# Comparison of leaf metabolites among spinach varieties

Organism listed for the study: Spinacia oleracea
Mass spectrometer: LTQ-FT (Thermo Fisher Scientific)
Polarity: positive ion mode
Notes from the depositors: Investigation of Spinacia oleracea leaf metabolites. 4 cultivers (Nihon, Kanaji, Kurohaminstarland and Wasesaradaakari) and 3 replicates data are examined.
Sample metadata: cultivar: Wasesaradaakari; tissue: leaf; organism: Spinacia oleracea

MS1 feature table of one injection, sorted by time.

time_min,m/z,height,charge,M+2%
21.04,1123.677,4.7e3,-,-
21.11,649.234,4.5e4,-,-
21.11,657.222,1.0e4,-,-
21.18,1110.572,4.5e4,-,-
21.18,1110.427,3.5e4,-,-
21.18,1110.284,3.3e4,-,-
21.18,1110.713,3.1e4,-,-
21.18,1110.857,2.1e4,-,-
21.23,1110.141,1.8e4,-,-
21.27,482.614,4.2e4,-,-
21.27,482.620,4.0e4,-,-
21.27,971.625,1.4e4,-,-
21.27,294.264,6.3e3,-,-
21.30,837.207,2.3e4,-,-
21.34,335.587,4.3e4,-,-
21.34,142.097,2.9e4,-,-
21.34,394.324,1.8e4,-,-
21.34,380.037,1.1e4,-,-
21.34,837.266,8.1e3,-,-
21.37,335.595,4.6e4,-,-
21.37,983.941,4.5e4,-,-
21.37,375.581,2.7e4,-,-
21.37,394.327,1.3e4,-,-
21.40,968.875,4.1e4,3,-
21.40,983.690,3.1e4,2,-
21.40,236.184,3.1e4,-,-
21.40,1292.236,2.9e4,-,-
21.40,381.035,1.4e4,-,-
21.40,1036.331,1.2e4,-,-
21.42,1131.234,4.3e4,2,-
21.42,969.705,4.2e4,-,-
21.42,142.097,3.3e4,-,-
21.42,425.093,2.1e4,-,-
21.42,376.043,1.5e4,-,-
21.42,969.582,1.1e4,-,-
21.47,503.191,3.3e4,-,-
21.47,728.207,2.8e4,-,-
21.50,609.300,7.9e3,-,-
21.54,224.186,2.0e4,-,-
21.54,937.369,1.6e4,-,-
